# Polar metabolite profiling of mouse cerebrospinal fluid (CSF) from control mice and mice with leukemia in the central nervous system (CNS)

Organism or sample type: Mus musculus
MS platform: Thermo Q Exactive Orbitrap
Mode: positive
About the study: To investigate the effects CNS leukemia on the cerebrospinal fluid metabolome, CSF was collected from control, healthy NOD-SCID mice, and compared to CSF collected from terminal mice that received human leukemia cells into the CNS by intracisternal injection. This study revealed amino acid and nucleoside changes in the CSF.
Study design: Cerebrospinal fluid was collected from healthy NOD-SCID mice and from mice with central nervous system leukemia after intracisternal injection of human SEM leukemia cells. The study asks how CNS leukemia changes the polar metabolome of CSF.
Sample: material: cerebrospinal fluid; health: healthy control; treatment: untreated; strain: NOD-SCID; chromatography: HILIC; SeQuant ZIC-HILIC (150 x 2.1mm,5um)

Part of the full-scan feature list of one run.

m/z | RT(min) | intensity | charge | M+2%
155.074 | 2.89 | 8.0e5 | - | -
211.107 | 2.89 | 7.6e5 | - | -
154.086 | 2.89 | 6.3e5 | - | -
299.087 | 2.89 | 6.3e5 | - | -
324.146 | 2.89 | 6.1e5 | - | -
124.112 | 2.89 | 2.4e5 | - | -
118.065 | 2.89 | 2.1e5 | - | -
268.128 | 2.91 | 1.5e6 | - | -
96.044 | 2.91 | 1.5e6 | - | -
180.065 | 2.91 | 1.4e6 | - | -
109.076 | 2.91 | 1.2e6 | - | -
152.082 | 2.91 | 8.6e5 | - | -
143.045 | 2.91 | 6.8e5 | - | -
154.990 | 2.91 | 4.0e5 | - | -
295.057 | 2.91 | 3.7e5 | - | -
294.136 | 2.91 | 3.0e5 | - | -
191.101 | 2.91 | 2.8e5 | - | -
166.061 | 2.91 | 2.6e5 | - | -
172.096 | 2.94 | 7.4e5 | - | -
218.175 | 2.94 | 3.7e5 | - | -
155.132 | 2.94 | 3.0e5 | - | -
166.086 | 2.94 | 2.5e5 | - | -
210.076 | 2.97 | 2.1e6 | - | -
138.055 | 2.97 | 1.8e6 | - | -
140.070 | 2.97 | 1.6e6 | - | -
182.092 | 2.97 | 1.1e6 | - | -
155.076 | 2.97 | 1.1e6 | - | -
124.039 | 2.97 | 5.4e5 | - | -
568.991 | 2.97 | 5.2e5 | - | -
204.050 | 2.97 | 4.7e5 | - | -
277.138 | 2.97 | 3.9e5 | - | -
222.060 | 2.97 | 3.8e5 | - | -
110.071 | 2.97 | 3.7e5 | - | -
294.108 | 2.97 | 3.4e5 | - | -
313.121 | 2.97 | 3.2e5 | - | -
291.141 | 2.97 | 2.9e5 | - | -
173.081 | 2.97 | 2.6e5 | - | -
425.238 | 2.97 | 2.3e5 | - | -
227.066 | 2.99 | 2.4e6 | - | -
294.054 | 2.99 | 2.3e6 | - | -
366.074 | 2.99 | 2.1e6 | - | -
323.086 | 2.99 | 2.0e6 | - | -
178.097 | 2.99 | 1.5e6 | - | -
211.071 | 2.99 | 1.5e6 | - | -
431.036 | 2.99 | 1.5e6 | 1 | -
280.175 | 2.99 | 1.4e6 | - | -
281.112 | 2.99 | 1.4e6 | 1 | -
107.060 | 2.99 | 1.3e6 | - | -
123.050 | 2.99 | 1.3e6 | - | -
284.196 | 2.99 | 1.2e6 | - | -
267.118 | 2.99 | 1.2e6 | - | -
242.065 | 2.99 | 1.1e6 | - | -
160.042 | 2.99 | 1.0e6 | - | -
108.068 | 2.99 | 1.0e6 | - | -
193.061 | 2.99 | 9.4e5 | - | -
264.114 | 2.99 | 9.2e5 | - | -
127.055 | 2.99 | 7.9e5 | - | -
238.118 | 2.99 | 7.8e5 | - | -
297.161 | 2.99 | 7.7e5 | - | -
334.149 | 2.99 | 6.5e5 | - | -
163.067 | 2.99 | 6.4e5 | - | -
268.960 | 2.99 | 6.2e5 | - | -
112.112 | 2.99 | 6.2e5 | - | -
235.118 | 2.99 | 6.1e5 | - | -
448.992 | 2.99 | 5.6e5 | - | -
229.081 | 2.99 | 5.6e5 | - | -
235.107 | 2.99 | 5.1e5 | - | -
178.107 | 2.99 | 5.0e5 | - | -
762.995 | 2.99 | 4.8e5 | - | -
244.117 | 2.99 | 4.7e5 | - | -
265.081 | 2.99 | 4.4e5 | - | -
123.048 | 2.99 | 4.3e5 | - | -
125.034 | 2.99 | 4.2e5 | - | -
157.049 | 2.99 | 4.2e5 | - | -
210.196 | 2.99 | 3.9e5 | - | -
158.064 | 2.99 | 3.8e5 | - | -
122.060 | 2.99 | 3.7e5 | - | -
267.049 | 2.99 | 3.7e5 | - | -
306.117 | 2.99 | 3.6e5 | - | -
253.070 | 2.99 | 3.5e5 | - | -
280.138 | 2.99 | 3.5e5 | - | -
309.107 | 2.99 | 3.4e5 | - | -
263.102 | 2.99 | 2.8e5 | - | -
304.138 | 2.99 | 2.8e5 | - | -
211.060 | 2.99 | 2.6e5 | - | -
163.086 | 2.99 | 2.4e5 | - | -
158.154 | 2.99 | 2.1e5 | - | -
209.092 | 3.02 | 2.3e6 | 1 | -
208.108 | 3.02 | 1.5e6 | - | -
155.088 | 3.02 | 1.3e6 | - | -
119.060 | 3.02 | 1.2e6 | - | -
265.070 | 3.02 | 1.1e6 | - | -
341.125 | 3.02 | 9.9e5 | - | -
428.274 | 3.02 | 5.2e5 | - | -
273.107 | 3.02 | 4.7e5 | - | -
123.062 | 3.02 | 4.5e5 | - | -
176.082 | 3.02 | 4.5e5 | - | -
194.027 | 3.02 | 4.4e5 | - | -
180.113 | 3.02 | 3.9e5 | - | -
261.060 | 3.02 | 3.5e5 | - | -
343.122 | 3.02 | 2.8e5 | - | -
295.139 | 3.02 | 2.4e5 | - | -
166.105 | 3.02 | 2.1e5 | - | -
117.138 | 3.02 | 1.9e5 | - | -
124.052 | 3.05 | 1.9e6 | - | -
155.087 | 3.05 | 8.0e5 | - | -
180.076 | 3.05 | 4.8e5 | - | -
275.105 | 3.05 | 3.3e5 | - | -
79.041 | 3.05 | 3.0e5 | - | -
123.051 | 3.07 | 1.8e6 | - | -
190.107 | 3.07 | 1.1e6 | - | -
184.097 | 3.07 | 7.2e5 | - | -
123.061 | 3.07 | 5.9e5 | - | -
278.113 | 3.07 | 5.8e5 | - | -
321.105 | 3.07 | 3.8e5 | - | -
157.088 | 3.07 | 3.5e5 | - | -
201.123 | 3.07 | 2.2e5 | - | -
259.114 | 3.07 | 2.1e5 | - | -
123.050 | 3.10 | 1.8e6 | - | -
139.050 | 3.10 | 1.2e6 | - | -
213.058 | 3.10 | 1.0e6 | - | -
123.091 | 3.10 | 6.0e5 | - | -
80.049 | 3.10 | 4.0e5 | - | -
230.138 | 3.10 | 3.4e5 | - | -
228.069 | 3.10 | 3.2e5 | - | -
197.044 | 3.10 | 2.8e5 | - | -
205.090 | 3.10 | 2.5e5 | - | -
177.066 | 3.13 | 2.0e6 | 1 | -
761.991 | 3.13 | 1.4e6 | - | -
150.058 | 3.13 | 1.2e6 | - | -
112.039 | 3.13 | 1.0e6 | - | -
115.050 | 3.13 | 8.9e5 | - | -
202.107 | 3.13 | 7.1e5 | - | -
341.043 | 3.13 | 4.8e5 | - | -
269.076 | 3.13 | 4.0e5 | - | -
358.112 | 3.13 | 3.9e5 | - | -
227.113 | 3.13 | 3.0e5 | - | -
194.044 | 3.13 | 2.9e5 | - | -
237.042 | 3.15 | 2.6e6 | 1 | 34
243.097 | 3.15 | 2.3e6 | - | -
160.097 | 3.15 | 2.1e6 | - | -
184.060 | 3.15 | 1.7e6 | 1 | -
402.211 | 3.15 | 1.6e6 | 1 | -
240.086 | 3.15 | 1.5e6 | - | -
299.123 | 3.15 | 1.4e6 | - | -
355.004 | 3.15 | 1.4e6 | - | -
268.081 | 3.15 | 1.3e6 | - | -
164.082 | 3.15 | 1.2e6 | - | -
324.064 | 3.15 | 1.2e6 | - | -
312.070 | 3.15 | 1.1e6 | - | -
141.102 | 3.15 | 9.6e5 | - | -
124.087 | 3.15 | 9.2e5 | - | -
171.149 | 3.15 | 9.0e5 | - | -
490.109 | 3.15 | 8.8e5 | - | -
142.086 | 3.15 | 8.5e5 | - | -
86.060 | 3.15 | 7.2e5 | - | -
246.169 | 3.15 | 7.1e5 | - | -
160.087 | 3.15 | 6.8e5 | - | -
338.087 | 3.15 | 4.8e5 | - | -
329.097 | 3.15 | 4.7e5 | - | -
248.112 | 3.15 | 4.7e5 | - | -
144.102 | 3.15 | 4.4e5 | - | -
220.108 | 3.15 | 4.3e5 | - | -
328.977 | 3.15 | 4.0e5 | - | -
184.084 | 3.15 | 4.0e5 | - | -
112.076 | 3.15 | 3.9e5 | - | -
300.107 | 3.15 | 3.7e5 | - | -
164.070 | 3.15 | 3.7e5 | - | -
280.128 | 3.15 | 3.3e5 | - | -
141.055 | 3.15 | 3.2e5 | - | -
238.089 | 3.15 | 3.2e5 | - | -
334.112 | 3.15 | 3.1e5 | - | -
483.076 | 3.15 | 3.0e5 | - | -
462.077 | 3.15 | 3.0e5 | - | -
763.988 | 3.15 | 2.9e5 | - | -
289.055 | 3.15 | 2.8e5 | - | -
141.138 | 3.15 | 2.7e5 | - | -
318.117 | 3.15 | 2.5e5 | - | -
207.124 | 3.15 | 2.2e5 | - | -
284.232 | 3.15 | 2.0e5 | - | -
90.055 | 3.18 | 2.5e6 | - | -
162.112 | 3.18 | 8.9e5 | - | -
142.620 | 3.18 | 7.4e5 | - | -
344.097 | 3.18 | 7.0e5 | - | -
340.113 | 3.18 | 6.7e5 | - | -
302.123 | 3.18 | 3.6e5 | - | -
268.175 | 3.18 | 3.5e5 | - | -
272.112 | 3.18 | 3.0e5 | - | -
267.144 | 3.18 | 2.9e5 | - | -
271.128 | 3.18 | 2.8e5 | - | -
248.185 | 3.18 | 2.7e5 | - | -
192.086 | 3.20 | 1.3e6 | - | -
233.914 | 3.20 | 9.1e5 | - | -
244.014 | 3.20 | 3.1e5 | - | -
103.955 | 3.20 | 2.4e5 | - | -
138.102 | 3.20 | 2.2e5 | - | -
283.092 | 3.23 | 2.3e6 | - | -
335.084 | 3.23 | 1.0e6 | - | -
262.201 | 3.23 | 3.8e5 | - | -
306.108 | 3.23 | 3.5e5 | - | -
145.097 | 3.23 | 2.4e5 | - | -
184.108 | 3.26 | 1.9e6 | - | -
188.091 | 3.26 | 9.0e5 | - | -
194.092 | 3.26 | 4.3e5 | - | -
216.050 | 3.26 | 4.1e5 | - | -
253.118 | 3.26 | 3.8e5 | - | -
284.123 | 3.26 | 3.1e5 | - | -
259.128 | 3.26 | 3.1e5 | - | -
280.101 | 3.26 | 2.1e5 | - | -
237.086 | 3.28 | 1.9e6 | - | -
159.076 | 3.28 | 1.8e6 | - | -
235.912 | 3.28 | 6.8e5 | - | -
230.102 | 3.28 | 6.0e5 | - | -
186.112 | 3.28 | 4.1e5 | - | -
174.102 | 3.28 | 3.7e5 | - | -
188.128 | 3.28 | 2.0e5 | - | -
161.071 | 3.28 | 2.0e5 | - | -
146.081 | 3.31 | 2.6e6 | - | -
212.102 | 3.31 | 1.7e6 | - | -
196.108 | 3.31 | 1.5e6 | - | -
199.071 | 3.31 | 5.2e5 | - | -
242.113 | 3.31 | 4.7e5 | - | -
270.116 | 3.31 | 3.6e5 | - | -
248.102 | 3.31 | 3.3e5 | - | -
384.139 | 3.31 | 3.2e5 | - | -
115.123 | 3.31 | 3.0e5 | - | -
173.055 | 3.31 | 2.9e5 | - | -
108.044 | 3.31 | 2.9e5 | - | -
174.149 | 3.31 | 2.7e5 | - | -
301.136 | 3.31 | 2.6e5 | - | -
330.117 | 3.31 | 2.5e5 | - | -
139.039 | 3.31 | 2.4e5 | - | -
311.123 | 3.31 | 2.0e5 | - | -
276.107 | 3.31 | 2.0e5 | - | -
180.044 | 3.31 | 2.0e5 | - | -
116.070 | 3.34 | 1.1e6 | - | -
210.039 | 3.34 | 7.9e5 | - | -
112.087 | 3.34 | 7.2e5 | - | -
498.042 | 3.34 | 5.5e5 | - | -
233.113 | 3.34 | 4.6e5 | - | -
445.159 | 3.34 | 4.0e5 | - | -
219.076 | 3.34 | 3.4e5 | - | -
322.055 | 3.34 | 3.2e5 | - | -
127.049 | 3.34 | 3.1e5 | - | -
266.122 | 3.34 | 2.9e5 | - | -
200.164 | 3.34 | 2.9e5 | - | -
325.054 | 3.34 | 2.7e5 | - | -
103.058 | 3.34 | 2.0e5 | - | -
327.118 | 3.36 | 8.6e5 | - | -
314.086 | 3.36 | 7.8e5 | - | -
264.125 | 3.36 | 7.3e5 | - | -
256.129 | 3.36 | 4.7e5 | - | -
254.113 | 3.36 | 4.5e5 | - | -
152.070 | 3.36 | 4.4e5 | - | -
408.166 | 3.36 | 4.2e5 | - | -
164.067 | 3.36 | 3.3e5 | - | -
252.050 | 3.36 | 3.1e5 | - | -
215.055 | 3.36 | 3.0e5 | - | -
313.053 | 3.36 | 3.0e5 | - | -
186.123 | 3.36 | 2.6e5 | - | -
167.074 | 3.39 | 5.2e5 | - | -
325.119 | 3.39 | 3.2e5 | - | -
238.111 | 3.39 | 2.1e5 | - | -
351.144 | 3.42 | 4.4e5 | - | -
397.140 | 3.42 | 2.9e5 | - | -
271.063 | 3.42 | 2.5e5 | - | -
353.159 | 3.44 | 1.3e6 | - | -
458.129 | 3.44 | 1.3e6 | - | -
352.140 | 3.44 | 1.3e6 | - | -
272.060 | 3.44 | 1.1e6 | - | -
430.098 | 3.44 | 9.3e5 | - | -
300.091 | 3.44 | 8.2e5 | - | -
294.098 | 3.44 | 6.9e5 | - | -
257.065 | 3.44 | 6.4e5 | - | -
457.133 | 3.44 | 5.4e5 | - | -
362.124 | 3.44 | 5.4e5 | - | -
501.168 | 3.44 | 5.4e5 | - | -
322.130 | 3.44 | 4.8e5 | - | -
324.108 | 3.44 | 2.8e5 | - | -
303.070 | 3.44 | 2.7e5 | - | -
328.102 | 3.44 | 2.4e5 | - | -
310.102 | 3.44 | 2.2e5 | - | -
139.086 | 3.47 | 2.5e6 | - | -
88.076 | 3.47 | 2.4e6 | - | -
207.073 | 3.47 | 1.2e6 | - | -
325.128 | 3.47 | 1.1e6 | - | -
292.119 | 3.47 | 8.7e5 | - | -
127.091 | 3.47 | 8.1e5 | - | -
336.128 | 3.47 | 8.1e5 | - | -
127.081 | 3.47 | 8.0e5 | - | -
128.083 | 3.47 | 7.3e5 | - | -
285.124 | 3.47 | 6.8e5 | - | -
337.177 | 3.47 | 6.4e5 | - | -
429.101 | 3.47 | 5.5e5 | - | -
192.081 | 3.47 | 4.9e5 | - | -
505.981 | 3.47 | 4.8e5 | - | -
426.140 | 3.47 | 4.7e5 | - | -
309.098 | 3.47 | 4.7e5 | - | -
210.087 | 3.47 | 4.3e5 | - | -
430.125 | 3.47 | 3.9e5 | - | -
254.065 | 3.47 | 3.8e5 | - | -
374.109 | 3.47 | 3.6e5 | - | -
375.109 | 3.47 | 3.3e5 | - | -
365.112 | 3.47 | 3.3e5 | - | -
498.878 | 3.47 | 3.2e5 | - | -
447.104 | 3.47 | 3.1e5 | - | -
255.033 | 3.47 | 2.9e5 | - | -
420.166 | 3.47 | 2.8e5 | - | -
436.341 | 3.47 | 2.6e5 | - | -
265.129 | 3.47 | 2.6e5 | - | -
355.144 | 3.47 | 2.4e5 | - | -
500.172 | 3.47 | 2.2e5 | - | -
143.154 | 3.47 | 2.1e5 | - | -
208.081 | 3.50 | 2.3e6 | - | -
185.101 | 3.50 | 2.1e6 | - | -
193.078 | 3.50 | 2.1e6 | - | -
185.099 | 3.50 | 1.8e6 | - | -
187.096 | 3.50 | 1.7e6 | - | -
185.103 | 3.50 | 1.1e6 | - | -
185.025 | 3.50 | 7.0e5 | - | -
106.086 | 3.50 | 6.2e5 | - | -
476.004 | 3.50 | 5.7e5 | - | -
154.061 | 3.50 | 5.5e5 | - | -
185.105 | 3.50 | 4.8e5 | - | -
289.102 | 3.50 | 3.5e5 | - | -
145.070 | 3.50 | 2.8e5 | - | -
415.151 | 3.50 | 2.8e5 | - | -
398.108 | 3.50 | 2.6e5 | - | -
158.154 | 3.50 | 2.5e5 | - | -
194.045 | 3.50 | 2.3e5 | - | -
263.069 | 3.50 | 2.2e5 | - | -
112.050 | 3.50 | 2.1e5 | - | -
318.117 | 3.50 | 2.0e5 | - | -
311.087 | 3.52 | 8.1e5 | - | -
127.091 | 3.52 | 7.3e5 | - | -
219.097 | 3.52 | 2.1e5 | - | -
113.066 | 3.55 | 2.0e6 | - | -
271.109 | 3.55 | 1.9e6 | - | -
185.085 | 3.55 | 1.8e6 | - | -
222.097 | 3.55 | 1.8e6 | - | -
169.060 | 3.55 | 1.7e6 | - | -
226.118 | 3.55 | 9.0e5 | - | -
258.096 | 3.55 | 7.6e5 | - | -
185.161 | 3.55 | 5.7e5 | - | -
286.103 | 3.55 | 3.5e5 | - | -
123.040 | 3.55 | 3.3e5 | - | -
204.123 | 3.55 | 3.0e5 | - | -
144.065 | 3.58 | 2.7e6 | - | -
377.161 | 3.58 | 1.5e6 | 1 | -
141.004 | 3.58 | 1.3e6 | - | -
113.039 | 3.58 | 1.2e6 | - | -
113.064 | 3.58 | 9.7e5 | - | -
305.141 | 3.58 | 8.3e5 | - | -
298.091 | 3.58 | 7.6e5 | 1 | -
422.976 | 3.58 | 5.6e5 | - | -
238.071 | 3.58 | 5.2e5 | - | -
376.165 | 3.58 | 4.3e5 | - | -
910.847 | 3.58 | 3.8e5 | - | -
900.856 | 3.58 | 3.2e5 | - | -
382.069 | 3.58 | 3.0e5 | - | -
109.039 | 3.58 | 2.8e5 | - | -
147.076 | 3.58 | 2.4e5 | - | -
257.112 | 3.60 | 2.6e6 | 1 | -
113.075 | 3.60 | 2.3e6 | - | -
297.107 | 3.60 | 2.3e6 | - | -
185.083 | 3.60 | 2.1e6 | - | -
186.089 | 3.60 | 2.0e6 | - | -
120.068 | 3.60 | 1.3e6 | - | -
211.088 | 3.60 | 1.2e6 | - | -
291.070 | 3.60 | 9.2e5 | - | -
289.065 | 3.60 | 9.0e5 | - | -
185.078 | 3.60 | 6.4e5 | - | -
185.158 | 3.60 | 5.6e5 | - | -
113.062 | 3.60 | 5.5e5 | - | -
113.081 | 3.60 | 5.0e5 | - | -
185.109 | 3.60 | 4.1e5 | - | -
415.114 | 3.60 | 3.7e5 | - | -
404.081 | 3.60 | 3.4e5 | - | -
216.019 | 3.60 | 3.4e5 | - | -
261.107 | 3.60 | 3.4e5 | - | -
548.009 | 3.60 | 3.0e5 | - | -
185.072 | 3.60 | 2.9e5 | - | -
440.147 | 3.60 | 2.6e5 | - | -
249.144 | 3.60 | 2.5e5 | - | -
466.906 | 3.63 | 2.5e6 | 1 | 23
256.081 | 3.63 | 1.8e6 | - | -
279.058 | 3.63 | 1.4e6 | - | -
878.875 | 3.63 | 1.2e6 | 1 | 24
232.154 | 3.63 | 7.1e5 | - | -
479.944 | 3.63 | 6.8e5 | - | -
127.050 | 3.63 | 5.2e5 | - | -
245.065 | 3.63 | 4.2e5 | - | -
210.092 | 3.63 | 3.8e5 | - | -
82.052 | 3.63 | 3.7e5 | - | -
288.069 | 3.63 | 3.7e5 | - | -
157.078 | 3.63 | 3.6e5 | - | -
151.061 | 3.63 | 3.1e5 | - | -
154.073 | 3.63 | 2.8e5 | - | -
87.092 | 3.63 | 2.8e5 | - | -
137.034 | 3.63 | 2.5e5 | - | -
